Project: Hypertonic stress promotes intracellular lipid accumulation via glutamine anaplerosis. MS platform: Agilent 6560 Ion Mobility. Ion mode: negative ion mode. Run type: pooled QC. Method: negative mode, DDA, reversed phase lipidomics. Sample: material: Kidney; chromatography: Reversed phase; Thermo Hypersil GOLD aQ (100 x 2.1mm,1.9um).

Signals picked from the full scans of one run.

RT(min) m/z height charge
17.80 315.0068 3.7e3 -
17.80 449.0120 3.7e3 -
17.80 335.0020 3.6e3 -
17.80 825.0444 3.6e3 -
17.80 192.9902 3.5e3 -
17.81 391.0062 4.8e3 -
17.81 605.0301 4.2e3 -
17.81 829.0511 4.1e3 -
17.81 505.0147 4.1e3 -
17.81 481.0131 4.1e3 -
17.81 419.0011 3.9e3 -
17.81 325.0028 3.9e3 -
17.81 689.0404 3.9e3 -
17.81 845.0515 3.9e3 -
17.81 527.0255 3.9e3 -
17.81 555.0238 3.8e3 -
17.81 479.0221 3.8e3 -
17.81 521.0204 3.8e3 -
17.81 881.0556 3.7e3 -
17.81 843.0511 3.7e3 -
17.81 330.9923 3.6e3 -
17.81 811.0489 3.6e3 -
17.81 587.0247 3.5e3 -
17.82 355.0125 4.1e3 -
17.82 549.0209 4.0e3 -
17.82 385.0108 3.7e3 -
17.82 745.0390 3.7e3 -
17.82 669.0323 3.7e3 -
17.82 485.0173 3.6e3 -
17.82 581.0229 3.6e3 -
17.82 911.0569 3.5e3 -
17.82 797.0560 3.5e3 -
17.84 885.8998 5.4e3 1
17.84 594.4115 5.3e3 -
17.84 357.0044 4.2e3 -
17.84 735.0438 3.9e3 -
17.84 509.0221 3.7e3 -
17.84 553.0239 3.7e3 -
17.84 501.0196 3.6e3 -
17.84 663.0395 3.6e3 -
17.84 535.0245 3.5e3 -
17.84 725.0405 3.5e3 -
17.85 661.0353 4.6e3 -
17.85 381.0035 4.4e3 -
17.85 433.0131 4.1e3 -
17.85 583.0320 3.9e3 -
17.85 679.0346 3.8e3 -
17.85 483.0204 3.6e3 -
17.86 471.0127 3.7e3 -
17.88 259.1186 3.6e3 -
17.93 1478.0090 5.7e3 1
17.94 1439.9944 5.7e3 1
18.03 447.0169 3.8e3 -
18.03 385.0117 3.6e3 -
18.04 369.0047 3.6e3 -
18.05 565.0191 4.1e3 -
18.06 803.0501 3.7e3 -
18.07 709.0382 4.2e3 -
18.07 527.0275 3.7e3 -
18.07 771.0471 3.6e3 -
18.08 483.0112 4.3e3 -
18.08 703.7330 3.8e3 1
18.08 245.0017 3.6e3 -
18.09 269.0008 4.6e3 -
18.09 747.0432 4.3e3 -
18.09 307.0004 4.1e3 -
18.09 625.0325 4.1e3 -
18.09 355.0076 3.8e3 -
18.09 254.9871 3.7e3 -
18.09 795.0499 3.5e3 -
18.10 593.4093 1.0e4 -
18.10 487.0196 4.6e3 -
18.10 401.0115 4.1e3 -
18.10 355.0164 3.9e3 -
18.10 489.0158 3.7e3 -
18.10 521.0199 3.5e3 -
18.11 643.0336 4.5e3 -
18.11 697.0375 4.4e3 -
18.11 633.0332 4.3e3 -
18.11 559.0285 4.3e3 -
18.11 825.0514 3.9e3 -
18.11 639.0339 3.8e3 -
18.11 499.0229 3.8e3 -
18.13 631.0295 4.5e3 -
18.13 765.0457 4.2e3 -
18.14 531.0188 4.0e3 -
18.14 315.0046 3.9e3 -
18.14 619.0257 3.8e3 -
18.14 575.0284 3.7e3 -
18.14 286.9991 3.7e3 -
18.15 713.4945 5.4e3 2
18.15 363.0061 4.1e3 -
18.15 779.0491 3.7e3 -
18.16 655.0348 3.7e3 -
18.16 1481.0339 3.7e3 -
18.16 933.0569 3.5e3 -
18.17 405.0121 4.7e3 -
18.17 413.0113 4.2e3 -
18.17 455.0199 4.2e3 -
18.17 659.0289 3.9e3 -
